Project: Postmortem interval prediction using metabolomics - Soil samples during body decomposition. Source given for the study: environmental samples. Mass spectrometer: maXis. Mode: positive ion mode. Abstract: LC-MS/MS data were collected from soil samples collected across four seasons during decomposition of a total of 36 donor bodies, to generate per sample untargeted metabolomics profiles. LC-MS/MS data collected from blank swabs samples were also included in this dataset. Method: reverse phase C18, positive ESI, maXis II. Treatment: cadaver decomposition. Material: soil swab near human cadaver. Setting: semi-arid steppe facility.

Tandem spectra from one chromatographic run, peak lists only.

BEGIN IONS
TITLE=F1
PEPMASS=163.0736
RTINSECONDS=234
105.017 101
105.031 107
134.971 59
163.073 999
END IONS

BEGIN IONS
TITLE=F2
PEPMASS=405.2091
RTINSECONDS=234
122.036 332
153.090 350
189.107 654
199.093 500
227.128 999
245.137 416
263.124 346
335.133 360
337.105 500
363.174 308
387.194 906
388.203 701
403.139 495
403.217 528
END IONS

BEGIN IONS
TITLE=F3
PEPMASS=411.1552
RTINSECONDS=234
145.103 114
182.137 79
188.110 95
197.090 74
231.082 92
233.126 93
251.074 100
267.121 80
283.042 85
291.119 88
351.133 363
409.190 169
409.255 336
411.159 999
END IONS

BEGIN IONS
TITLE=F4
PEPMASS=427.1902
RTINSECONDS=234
105.034 332
113.074 314
143.108 262
161.097 262
211.062 314
284.112 349
366.178 257
393.208 266
407.232 262
425.154 262
425.188 314
425.228 658
425.257 663
427.187 999
END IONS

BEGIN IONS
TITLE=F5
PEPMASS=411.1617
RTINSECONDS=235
81.065 485
114.105 434
117.963 434
125.021 521
183.075 413
219.172 398
223.118 405
279.154 376
296.192 391
377.246 420
393.223 369
409.216 651
409.246 622
411.161 999
END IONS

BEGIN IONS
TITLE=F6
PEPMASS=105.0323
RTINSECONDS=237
81.036 119
105.033 999
END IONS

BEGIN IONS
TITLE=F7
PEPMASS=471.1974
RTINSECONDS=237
123.084 39
149.056 32
165.086 38
193.125 32
233.000 38
233.081 382
234.084 45
261.109 999
262.110 118
267.136 41
309.139 112
310.042 46
369.279 35
469.242 83
END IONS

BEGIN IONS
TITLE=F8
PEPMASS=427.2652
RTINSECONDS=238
179.051 47
207.062 44
249.136 52
256.035 37
259.142 52
282.058 35
307.147 44
315.180 39
331.194 39
366.178 35
389.198 50
425.214 88
425.247 99
427.267 999
END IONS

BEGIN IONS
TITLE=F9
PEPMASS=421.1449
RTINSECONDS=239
120.089 25
163.074 42
180.992 38
221.139 24
228.098 27
231.068 26
265.142 48
269.177 43
271.039 25
299.120 26
419.172 33
419.212 111
419.247 106
421.143 999
END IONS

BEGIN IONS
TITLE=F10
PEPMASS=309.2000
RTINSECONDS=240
95.084 128
109.061 128
155.098 125
173.129 130
189.036 130
191.109 221
192.055 121
237.150 105
269.060 107
274.189 125
291.195 207
293.164 135
307.146 173
309.204 999
END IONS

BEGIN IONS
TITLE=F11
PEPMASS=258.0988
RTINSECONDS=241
105.034 238
106.038 217
107.038 152
160.987 386
163.075 999
164.079 997
165.077 181
177.090 166
191.059 152
211.020 173
215.019 755
240.117 177
241.119 160
258.102 881
END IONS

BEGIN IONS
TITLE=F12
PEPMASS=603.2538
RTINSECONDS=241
261.111 227
262.114 37
363.186 22
364.981 21
365.135 999
365.224 23
366.079 38
366.139 220
367.146 23
END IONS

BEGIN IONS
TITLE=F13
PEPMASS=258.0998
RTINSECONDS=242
105.031 314
160.986 263
163.075 999
164.076 618
165.079 234
178.999 412
191.058 327
197.008 340
209.063 276
210.073 185
215.018 870
218.998 198
240.129 445
258.099 293
END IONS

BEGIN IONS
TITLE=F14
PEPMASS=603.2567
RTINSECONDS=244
228.167 21
261.108 280
262.100 48
262.948 21
325.160 21
337.099 32
365.032 27
365.135 999
365.194 29
366.141 235
367.156 38
367.218 21
391.184 24
601.302 24
END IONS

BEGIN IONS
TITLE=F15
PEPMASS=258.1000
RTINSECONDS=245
105.033 228
163.076 623
164.045 151
164.076 425
191.064 324
197.015 509
209.073 238
215.022 970
239.102 161
239.127 358
240.125 445
255.055 279
256.241 196
258.103 999
END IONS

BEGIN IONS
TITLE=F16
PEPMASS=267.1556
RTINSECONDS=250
115.065 86
127.074 56
135.118 17
140.980 72
151.114 60
183.139 55
185.112 89
220.244 16
247.090 61
249.130 41
251.155 54
267.154 999
END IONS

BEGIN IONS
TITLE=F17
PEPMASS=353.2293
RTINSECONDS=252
133.099 79
151.095 49
152.062 50
163.071 60
175.108 85
179.107 53
183.085 78
190.089 52
231.117 57
279.120 46
294.245 57
351.150 48
351.198 161
353.227 999
END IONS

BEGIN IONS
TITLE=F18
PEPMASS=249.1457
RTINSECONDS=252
160.991 213
177.087 160
182.007 210
189.169 154
214.125 133
215.020 125
245.092 80
249.142 999
END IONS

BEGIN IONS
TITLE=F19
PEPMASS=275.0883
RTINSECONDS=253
113.055 613
125.083 719
160.989 520
195.079 706
216.084 892
221.046 520
229.049 600
232.033 293
236.054 373
253.961 453
257.194 440
260.155 999
265.073 813
273.187 373
END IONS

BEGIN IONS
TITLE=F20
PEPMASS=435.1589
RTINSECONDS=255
209.047 15
209.073 18
227.130 32
229.162 15
235.137 48
236.129 32
279.136 17
317.135 42
347.103 17
377.115 24
377.162 52
378.163 33
433.222 37
435.162 999
END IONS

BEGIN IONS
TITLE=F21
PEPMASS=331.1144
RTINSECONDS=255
99.077 27
109.106 26
149.060 103
167.028 20
187.035 19
209.092 20
277.226 30
287.060 23
287.128 19
297.235 19
311.133 22
311.216 22
315.125 27
331.114 999
END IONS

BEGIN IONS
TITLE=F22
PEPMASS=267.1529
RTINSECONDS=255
143.098 213
146.100 209
154.122 187
163.078 176
191.131 169
193.189 151
205.154 187
207.134 169
233.193 195
238.987 99
249.149 206
251.163 191
262.083 114
267.155 999
END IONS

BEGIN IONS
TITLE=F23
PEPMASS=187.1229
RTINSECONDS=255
113.099 188
127.087 123
143.104 175
163.003 147
163.115 116
181.012 133
187.124 999
END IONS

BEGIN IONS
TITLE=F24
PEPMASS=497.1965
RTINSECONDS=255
119.089 59
175.101 82
253.125 64
259.042 83
259.090 999
260.102 181
261.024 75
261.107 940
263.121 80
377.161 139
437.135 68
437.175 124
495.259 66
497.198 697
END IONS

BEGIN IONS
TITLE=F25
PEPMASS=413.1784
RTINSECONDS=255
80.947 450
95.044 581
95.075 434
149.065 811
171.105 442
231.124 442
264.936 508
295.165 606
308.119 549
370.200 524
387.206 565
395.372 508
411.147 999
411.195 786
END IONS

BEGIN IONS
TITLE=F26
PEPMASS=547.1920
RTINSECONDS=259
143.101 41
167.104 38
233.077 158
245.137 50
261.102 45
316.135 38
335.152 68
337.104 999
338.091 112
338.105 120
345.236 34
361.122 36
455.149 39
508.948 40
END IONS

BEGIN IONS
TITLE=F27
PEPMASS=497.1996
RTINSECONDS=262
175.136 228
235.120 194
235.131 225
253.145 234
261.049 186
261.104 999
262.116 180
274.113 188
291.212 191
304.222 208
337.100 571
377.155 360
378.173 237
437.173 277
END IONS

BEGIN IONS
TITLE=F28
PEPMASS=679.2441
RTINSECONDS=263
247.092 26
333.143 22
337.105 617
338.019 22
338.105 178
351.216 49
353.194 22
363.213 23
365.046 60
365.133 999
366.133 270
367.104 27
367.144 37
676.327 25
END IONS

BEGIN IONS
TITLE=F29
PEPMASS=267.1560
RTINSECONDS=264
163.066 113
167.070 133
178.014 81
207.163 111
245.044 93
247.077 157
248.144 133
249.151 81
249.196 103
250.115 138
255.058 111
263.076 106
265.225 111
267.154 999
END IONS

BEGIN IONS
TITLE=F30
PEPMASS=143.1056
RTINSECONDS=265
84.091 72
95.092 124
97.094 127
109.082 52
131.976 320
143.105 999
END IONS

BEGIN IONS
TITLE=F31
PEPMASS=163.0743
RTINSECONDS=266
105.014 138
105.032 616
135.038 72
163.072 999
END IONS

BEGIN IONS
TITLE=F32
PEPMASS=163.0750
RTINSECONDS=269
105.035 362
163.075 999
END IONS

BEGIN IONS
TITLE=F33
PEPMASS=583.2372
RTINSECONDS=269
223.101 39
266.760 43
267.153 147
268.151 43
337.095 52
338.105 75
343.160 55
403.148 50
403.181 57
463.180 62
523.227 86
524.221 109
581.375 51
583.237 999
END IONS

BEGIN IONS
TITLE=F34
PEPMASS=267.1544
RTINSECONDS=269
101.061 768
109.105 718
163.079 820
168.091 307
185.153 487
233.123 474
233.164 218
239.151 397
249.148 999
251.202 384
261.050 961
END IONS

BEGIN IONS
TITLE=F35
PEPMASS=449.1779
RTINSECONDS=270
109.071 400
139.108 500
160.046 485
214.065 386
245.142 749
249.052 671
261.094 492
293.144 492
296.323 414
333.092 892
334.105 400
447.155 485
447.221 999
447.269 650
END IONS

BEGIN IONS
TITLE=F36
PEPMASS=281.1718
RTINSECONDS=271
109.071 650
111.046 602
127.115 842
153.116 842
163.114 734
165.088 662
198.995 819
207.109 662
210.144 734
215.026 999
234.106 734
262.054 662
263.180 758
270.069 770
END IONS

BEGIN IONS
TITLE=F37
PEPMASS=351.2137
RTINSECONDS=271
149.060 470
153.042 437
177.097 605
200.987 596
207.091 622
219.181 395
226.015 386
289.173 453
309.155 412
335.212 588
348.935 504
349.133 924
349.170 386
349.204 999
END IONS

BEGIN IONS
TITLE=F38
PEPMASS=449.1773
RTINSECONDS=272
126.093 82
206.119 62
218.084 64
227.133 170
259.133 130
259.167 97
261.110 71
276.094 65
310.175 82
333.103 96
411.243 76
447.223 87
447.294 110
449.175 999
END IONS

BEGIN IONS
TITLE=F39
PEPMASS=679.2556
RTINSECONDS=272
117.068 26
143.018 23
207.102 24
261.193 23
311.200 30
335.159 25
337.102 497
337.226 29
338.109 105
365.138 999
365.234 25
366.136 145
366.204 26
367.145 51
END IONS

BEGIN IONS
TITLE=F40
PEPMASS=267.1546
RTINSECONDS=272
93.075 102
105.030 145
143.097 136
151.148 96
163.114 127
193.189 109
215.211 42
249.134 151
250.186 73
251.204 269
267.157 999
END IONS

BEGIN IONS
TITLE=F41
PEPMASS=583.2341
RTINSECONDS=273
165.084 116
189.125 175
201.128 125
266.132 100
267.160 172
268.141 119
337.114 103
340.223 123
343.144 103
520.291 97
523.217 245
581.199 105
581.316 119
583.237 999
END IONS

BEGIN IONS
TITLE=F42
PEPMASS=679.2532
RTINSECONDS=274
337.059 97
337.104 505
337.160 39
338.101 146
339.111 33
363.177 40
364.176 33
365.061 81
365.134 999
366.051 30
366.083 32
366.139 230
677.352 33
677.380 30
END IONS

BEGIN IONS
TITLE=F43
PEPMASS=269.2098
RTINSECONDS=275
91.055 513
96.101 274
137.133 248
160.992 432
166.133 252
173.134 382
183.041 288
205.198 266
211.194 369
234.194 252
251.173 851
251.206 999
252.233 230
269.212 985
END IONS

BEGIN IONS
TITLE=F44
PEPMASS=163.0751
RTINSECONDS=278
105.036 700
163.073 999
END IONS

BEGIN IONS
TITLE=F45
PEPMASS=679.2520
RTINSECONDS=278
127.074 26
165.086 29
335.179 22
337.043 46
337.101 529
338.111 170
339.104 22
351.202 24
353.093 50
363.171 29
365.133 999
366.135 203
367.122 37
367.142 36
END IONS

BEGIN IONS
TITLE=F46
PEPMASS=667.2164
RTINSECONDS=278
85.025 69
232.075 72
239.088 76
337.105 863
338.111 299
339.127 86
347.228 75
351.221 69
353.047 261
353.097 999
354.075 131
354.103 229
355.189 95
453.249 80
END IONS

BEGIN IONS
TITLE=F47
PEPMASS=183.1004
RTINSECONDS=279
119.086 150
165.086 139
176.001 259
183.098 999
END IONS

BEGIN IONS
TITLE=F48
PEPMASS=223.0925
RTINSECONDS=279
101.061 85
129.084 91
146.166 89
148.990 70
149.015 288
150.033 179
167.037 164
177.007 83
177.057 999
177.145 39
178.056 155
178.108 23
END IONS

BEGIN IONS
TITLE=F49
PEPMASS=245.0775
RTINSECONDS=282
119.062 48
124.090 40
198.216 101
211.138 139
215.030 192
228.070 115
243.159 152
243.238 83
245.074 999
END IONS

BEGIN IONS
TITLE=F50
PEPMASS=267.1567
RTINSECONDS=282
83.084 195
110.100 195
133.097 148
171.107 110
205.112 116
207.058 154
218.104 239
221.190 104
224.210 135
249.123 151
249.185 195
251.204 173
265.218 154
267.153 999
END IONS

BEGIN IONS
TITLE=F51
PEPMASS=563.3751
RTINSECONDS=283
206.069 414
217.108 408
227.106 424
323.148 355
323.183 392
337.102 688
345.185 887
351.201 403
353.095 870
397.193 355
447.269 457
543.298 365
561.319 999
561.349 865
END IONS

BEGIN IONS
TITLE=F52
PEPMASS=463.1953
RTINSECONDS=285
143.104 46
233.050 44
235.133 49
251.103 51
255.158 52
279.190 49
307.136 44
345.072 45
347.109 78
375.159 49
460.274 69
461.247 104
461.313 75
463.195 999
END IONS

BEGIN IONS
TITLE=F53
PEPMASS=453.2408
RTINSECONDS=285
195.050 255
225.074 490
232.107 245
237.106 235
240.079 225
242.169 240
250.098 235
322.152 240
337.175 235
407.071 240
413.265 280
439.290 340
445.168 280
451.255 999
END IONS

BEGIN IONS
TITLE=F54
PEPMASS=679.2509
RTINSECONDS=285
182.105 32
337.005 33
337.101 421
338.102 169
365.136 999
366.137 207
367.125 35
END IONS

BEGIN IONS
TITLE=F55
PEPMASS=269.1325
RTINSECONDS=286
123.042 65
127.089 40
139.118 59
181.156 66
195.138 45
205.194 50
209.154 61
239.227 51
250.154 51
251.150 46
251.193 78
253.204 121
267.160 57
269.132 999
END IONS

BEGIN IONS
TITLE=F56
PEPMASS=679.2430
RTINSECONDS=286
264.164 21
337.033 39
337.102 396
338.087 49
339.076 25
363.181 26
363.203 27
365.033 41
365.133 999
365.196 43
366.131 116
367.124 32
367.159 26
END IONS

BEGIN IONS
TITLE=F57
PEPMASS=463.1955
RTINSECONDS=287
227.130 45
233.078 74
243.086 44
261.100 73
271.099 44
271.119 45
319.222 50
347.100 60
347.129 47
348.124 51
443.183 44
461.196 55
461.260 121
463.190 999
END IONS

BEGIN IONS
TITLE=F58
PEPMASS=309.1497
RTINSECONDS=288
127.116 124
147.040 120
151.071 152
161.063 122
197.007 126
213.057 159
235.081 122
255.102 199
263.077 142
275.188 133
280.827 135
293.206 161
307.175 152
309.149 999
END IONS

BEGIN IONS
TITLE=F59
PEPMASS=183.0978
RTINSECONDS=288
91.058 864
108.960 796
127.037 810
141.958 783
159.973 999
END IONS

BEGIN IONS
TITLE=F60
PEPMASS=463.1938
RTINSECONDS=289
190.112 42
191.094 43
193.083 43
243.090 104
245.129 57
259.160 45
261.098 46
272.946 46
347.067 42
443.272 52
446.246 52
461.249 60
461.292 59
463.199 999
END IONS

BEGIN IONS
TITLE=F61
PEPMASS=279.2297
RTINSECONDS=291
95.060 205
109.098 213
125.135 205
190.166 175
217.173 175
223.139 166
237.132 196
251.121 187
261.183 205
261.214 210
261.242 190
262.226 169
263.185 222
279.227 999
END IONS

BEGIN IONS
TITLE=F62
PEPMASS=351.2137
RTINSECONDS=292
179.141 56
214.114 90
217.077 82
217.117 88
235.124 77
279.207 81
293.167 69
296.225 92
297.204 64
315.211 118
332.186 67
334.215 58
349.191 432
351.214 999
END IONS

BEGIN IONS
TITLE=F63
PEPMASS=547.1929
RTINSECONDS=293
211.138 41
233.080 141
335.092 39
336.987 42
337.104 999
337.164 35
337.194 56
338.048 67
338.106 207
339.121 37
341.189 35
349.205 35
527.246 40
545.349 150
END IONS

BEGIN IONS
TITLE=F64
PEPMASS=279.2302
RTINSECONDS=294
95.084 999
109.091 481
127.116 706
159.116 676
163.146 578
177.168 676
203.105 541
233.206 909
243.213 646
249.106 488
251.062 548
261.210 578
263.209 661
277.177 631
END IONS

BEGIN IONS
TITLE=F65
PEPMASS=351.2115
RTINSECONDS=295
157.116 91
160.979 107
200.113 91
215.177 80
223.115 76
238.013 70
248.129 103
251.121 70
262.095 79
305.178 77
333.289 79
349.170 201
349.217 111
351.216 999
END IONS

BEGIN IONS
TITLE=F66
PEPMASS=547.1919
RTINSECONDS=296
217.069 55
233.056 105
233.079 409
261.095 83
294.177 54
335.089 143
335.139 52
336.091 51
336.190 51
336.982 64
337.018 60
337.102 999
338.114 268
339.171 68
END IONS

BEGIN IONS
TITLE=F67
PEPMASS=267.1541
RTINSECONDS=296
95.086 191
124.090 184
131.089 224
153.052 220
163.050 234
163.067 137
168.078 191
191.173 180
196.052 188
209.073 76
231.179 126
237.165 151
263.092 184
267.156 999
END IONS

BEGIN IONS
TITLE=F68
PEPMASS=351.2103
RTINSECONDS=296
191.042 79
219.097 107
223.098 60
256.096 70
261.076 75
291.131 100
310.202 60
315.174 77
317.214 69
331.193 95
333.208 76
349.164 139
349.195 260
351.211 999
END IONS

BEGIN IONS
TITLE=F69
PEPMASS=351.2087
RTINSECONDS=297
155.105 378
165.126 365
185.121 372
203.078 391
207.154 397
209.075 307
217.124 404
241.177 320
243.080 282
261.212 333
303.194 352
327.179 327
335.200 269
349.202 999
END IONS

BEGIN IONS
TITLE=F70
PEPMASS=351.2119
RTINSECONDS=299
91.046 120
141.086 137
147.119 141
177.090 134
183.088 155
210.071 125
239.065 155
263.068 132
277.079 193
307.186 134
333.195 144
349.151 261
349.193 452
351.214 999
END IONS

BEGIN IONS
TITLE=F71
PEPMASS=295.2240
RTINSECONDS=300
128.120 223
171.084 217
179.138 223
209.127 211
243.220 296
261.157 217
261.188 208
261.223 335
277.178 314
277.213 999
278.217 549
279.211 299
293.213 269
295.223 730
END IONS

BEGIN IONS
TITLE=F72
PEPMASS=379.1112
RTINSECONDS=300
133.084 45
223.165 41
232.073 48
266.138 43
268.163 51
295.193 64
337.118 51
353.089 42
359.164 46
361.209 47
361.281 53
377.190 71
377.227 62
379.113 999
END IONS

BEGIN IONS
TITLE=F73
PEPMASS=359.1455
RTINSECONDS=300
147.045 277
163.074 903
164.082 217
165.078 98
179.074 90
183.096 150
185.968 93
211.094 118
222.160 102
242.124 101
331.037 108
357.147 147
357.193 166
359.142 999
END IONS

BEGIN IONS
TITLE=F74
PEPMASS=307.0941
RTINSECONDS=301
133.083 463
151.065 609
170.096 490
177.156 418
193.102 472
207.079 591
231.043 545
247.075 527
250.736 418
282.909 472
285.010 527
289.182 600
301.325 500
305.163 999
END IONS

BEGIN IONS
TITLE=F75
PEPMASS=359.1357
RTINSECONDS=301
105.031 122
105.063 143
105.957 129
119.054 150
163.014 154
163.075 999
164.154 136
169.123 152
189.163 159
315.058 159
323.221 147
340.186 179
357.216 150
357.288 129
END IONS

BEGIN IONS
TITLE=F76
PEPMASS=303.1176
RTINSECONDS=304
123.074 684
152.999 684
153.160 726
158.090 931
171.142 671
181.084 547
248.216 507
249.222 999
250.213 616
266.216 603
267.966 507
285.211 794
286.139 643
301.170 767
END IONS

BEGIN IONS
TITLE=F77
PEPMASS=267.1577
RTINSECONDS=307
97.095 92
140.035 120
141.087 129
161.089 116
189.158 127
207.050 86
213.102 90
214.757 88
229.078 92
230.156 69
249.147 58
249.192 163
264.999 133
267.156 999
END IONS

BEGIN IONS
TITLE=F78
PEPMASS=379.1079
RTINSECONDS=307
149.059 617
155.102 685
163.069 573
193.076 629
205.114 719
211.096 573
217.033 595
237.145 617
284.244 685
289.001 719
338.173 819
363.201 819
377.212 999
377.247 573
END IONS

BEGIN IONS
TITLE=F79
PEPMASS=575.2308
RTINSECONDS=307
171.103 112
189.106 159
227.126 505
228.133 117
261.108 414
337.100 999
338.110 275
365.136 650
366.133 145
369.219 220
387.237 457
415.229 223
539.307 143
557.318 234
END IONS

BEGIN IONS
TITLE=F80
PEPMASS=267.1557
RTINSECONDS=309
123.112 228
183.068 311
205.116 62
207.185 54
211.193 170
218.944 162
219.172 187
221.192 141
223.139 270
231.136 278
247.027 170
249.129 261
265.153 195
267.152 999
END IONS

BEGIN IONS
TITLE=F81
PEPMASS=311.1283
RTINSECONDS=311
109.104 278
127.107 278
131.077 273
133.086 294
142.934 463
165.130 288
178.133 330
239.181 294
249.182 278
262.970 355
277.210 989
295.211 999
309.141 360
309.187 309
END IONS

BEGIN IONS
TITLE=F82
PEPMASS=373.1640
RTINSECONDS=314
107.080 544
111.081 710
165.052 577
197.098 500
225.101 633
245.142 511
252.020 833
277.143 644
355.193 611
356.217 766
357.179 566
357.232 999
371.178 500
371.257 533
END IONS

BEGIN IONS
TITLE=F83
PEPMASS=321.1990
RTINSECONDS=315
85.017 112
93.065 162
165.100 123
203.153 81
221.091 96
231.212 106
259.131 127
259.163 233
259.205 83
277.154 96
290.094 81
319.102 158
319.215 140
321.199 999
END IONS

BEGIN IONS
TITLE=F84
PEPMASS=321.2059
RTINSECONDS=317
95.052 128
111.005 112
119.082 91
123.090 86
127.044 96
145.084 96
159.089 77
201.142 80
247.094 66
259.161 102
299.261 67
319.142 122
319.161 165
321.205 999
END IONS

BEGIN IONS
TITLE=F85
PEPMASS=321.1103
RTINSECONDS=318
113.060 142
175.077 126
205.168 126
228.081 106
245.877 94
259.196 177
261.198 144
265.266 99
277.202 89
283.275 197
319.185 248
319.239 96
319.303 541
321.110 999
END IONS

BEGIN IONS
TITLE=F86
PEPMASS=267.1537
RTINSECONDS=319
98.979 153
99.081 122
116.057 188
145.031 95
160.991 156
171.176 61
197.150 137
221.163 198
221.234 124
227.063 106
249.166 95
249.206 98
265.171 79
267.153 999
END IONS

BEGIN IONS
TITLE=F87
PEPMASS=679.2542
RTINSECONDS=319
243.090 25
337.102 479
338.106 134
363.123 80
363.256 24
364.123 37
364.964 25
365.134 999
365.223 37
366.139 207
367.150 42
367.202 58
367.244 34
677.366 30
END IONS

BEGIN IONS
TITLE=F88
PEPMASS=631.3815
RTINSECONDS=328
111.116 66
149.060 999
150.064 143
249.140 53
279.232 61
281.205 84
281.245 196
297.235 59
299.261 332
315.127 194
315.254 60
317.259 52
319.193 53
337.101 192
END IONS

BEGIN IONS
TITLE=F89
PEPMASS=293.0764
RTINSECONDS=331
105.068 54
123.107 52
135.084 78
143.125 41
147.120 52
149.039 53
149.057 63
253.149 48
273.155 48
277.205 39
285.064 37
291.150 33
291.191 75
293.078 999
END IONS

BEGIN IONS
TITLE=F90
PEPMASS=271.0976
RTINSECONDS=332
111.115 148
113.102 120
143.007 100
148.922 128
149.060 999
150.061 220
167.144 100
216.131 46
217.184 146
232.080 112
234.029 123
253.168 133
END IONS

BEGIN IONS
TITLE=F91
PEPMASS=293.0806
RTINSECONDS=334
97.102 132
105.033 104
149.058 165
151.109 132
163.111 96
163.145 106
183.077 110
193.117 108
237.155 126
241.202 98
277.200 146
291.148 102
291.190 118
293.078 999
END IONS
